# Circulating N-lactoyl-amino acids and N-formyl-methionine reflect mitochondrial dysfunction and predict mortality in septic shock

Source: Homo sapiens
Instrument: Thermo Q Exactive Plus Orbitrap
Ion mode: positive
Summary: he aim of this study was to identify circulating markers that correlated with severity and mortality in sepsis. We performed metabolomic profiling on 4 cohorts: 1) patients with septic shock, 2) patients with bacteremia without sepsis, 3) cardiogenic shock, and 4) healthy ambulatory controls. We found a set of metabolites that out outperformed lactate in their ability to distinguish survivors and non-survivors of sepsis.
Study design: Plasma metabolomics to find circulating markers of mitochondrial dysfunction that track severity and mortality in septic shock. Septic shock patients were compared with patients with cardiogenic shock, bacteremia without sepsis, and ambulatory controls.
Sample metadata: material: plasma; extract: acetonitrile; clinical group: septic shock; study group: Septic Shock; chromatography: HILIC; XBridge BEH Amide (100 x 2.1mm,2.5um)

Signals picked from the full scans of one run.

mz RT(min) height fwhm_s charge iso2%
393.223 3.82 7.0e5 8 - -
199.144 3.82 7.0e5 16 - -
253.109 3.82 6.9e5 5 - -
371.097 3.82 6.4e5 5 - -
150.113 3.82 6.2e5 5 - -
270.135 3.82 5.8e5 6 - -
371.138 3.82 5.2e5 9 - -
268.118 3.82 4.0e5 6 - -
218.043 3.82 3.7e5 6 - -
167.070 3.82 3.4e5 25 - -
149.060 3.82 3.1e5 16 - -
132.102 3.82 2.9e5 6 - -
259.165 3.82 2.3e5 6 - -
245.100 3.82 1.9e5 5 - -
295.129 3.82 1.8e5 6 - -
103.050 3.82 1.7e5 5 - -
229.118 3.84 1.9e6 6 1 -
146.118 3.84 1.5e6 7 - -
275.160 3.84 1.1e6 6 - -
99.092 3.84 9.7e5 8 - -
273.145 3.84 7.6e5 5 - -
266.033 3.84 6.8e5 6 - -
257.150 3.84 6.7e5 7 - -
411.089 3.84 6.5e5 5 - -
100.112 3.84 4.8e5 8 - -
166.086 3.84 4.1e5 17 - -
191.143 3.84 4.0e5 5 - -
155.070 3.84 3.9e5 7 - -
128.071 3.84 3.6e5 15 - -
246.043 3.84 3.2e5 7 - -
420.223 3.84 2.9e5 5 - -
209.154 3.84 2.5e5 6 - -
453.151 3.84 2.4e5 5 - -
129.102 3.84 2.1e5 8 - -
313.176 3.84 1.9e5 6 - -
240.160 3.84 1.9e5 7 - -
402.285 3.84 1.4e5 7 - -
146.027 3.86 2.0e6 7 - -
118.065 3.86 1.7e6 7 - -
122.081 3.86 1.4e6 14 - -
355.114 3.86 1.3e6 5 - -
360.069 3.86 1.2e6 5 - -
300.057 3.86 1.1e6 6 - -
144.045 3.86 9.4e5 5 - -
338.087 3.86 9.3e5 5 - -
331.010 3.86 8.2e5 6 - -
251.053 3.86 6.1e5 5 - -
346.064 3.86 6.0e5 6 - -
143.107 3.86 5.7e5 5 - -
309.133 3.86 5.5e5 5 - -
167.045 3.86 5.4e5 3 - -
366.095 3.86 5.2e5 5 - -
137.046 3.86 5.0e5 6 - -
179.037 3.86 4.5e5 3 - -
188.092 3.86 4.0e5 6 - -
431.145 3.86 3.9e5 9 - -
269.139 3.86 3.7e5 6 - -
352.991 3.86 3.5e5 6 - -
229.071 3.86 3.4e5 7 - -
337.143 3.86 2.8e5 9 - -
166.072 3.86 2.5e5 9 - -
352.103 3.86 2.3e5 5 - -
220.119 3.86 1.7e5 7 - -
241.056 3.86 1.7e5 8 - -
217.097 3.86 1.6e5 5 - -
251.075 3.86 1.6e5 9 - -
139.039 3.86 1.4e5 9 - -
110.071 3.86 1.4e5 8 - -
127.075 3.86 1.3e5 5 - -
225.061 3.88 2.1e6 5 - -
350.087 3.88 2.1e6 6 1 -
546.099 3.88 1.8e6 6 1 -
287.160 3.88 1.4e6 5 - -
179.074 3.88 8.7e5 5 - -
133.052 3.88 8.2e5 6 - -
409.051 3.88 5.0e5 6 - -
397.233 3.88 3.4e5 5 - -
170.081 3.88 3.2e5 12 - -
274.165 3.88 2.0e5 7 - -
75.055 3.88 1.9e5 43 - -
197.092 3.88 1.2e5 11 - -
420.186 3.90 1.6e6 6 1 -
245.096 3.90 1.0e6 6 - -
430.316 3.90 7.0e5 6 - -
135.080 3.90 6.3e5 6 - -
504.182 3.90 5.3e5 5 - -
121.065 3.90 4.7e5 6 - -
207.138 3.90 4.4e5 6 - -
356.065 3.90 3.3e5 7 - -
281.150 3.90 2.8e5 8 - -
661.222 3.90 2.6e5 5 - -
406.171 3.90 2.3e5 5 - -
301.119 3.90 1.8e5 16 - -
93.034 3.90 1.4e5 5 - -
357.118 3.92 2.1e6 6 1 -
189.087 3.92 1.3e6 8 1 -
168.066 3.92 1.1e6 7 - -
162.076 3.92 1.1e6 6 - -
433.182 3.92 1.0e6 5 1 -
771.232 3.92 8.2e5 5 - -
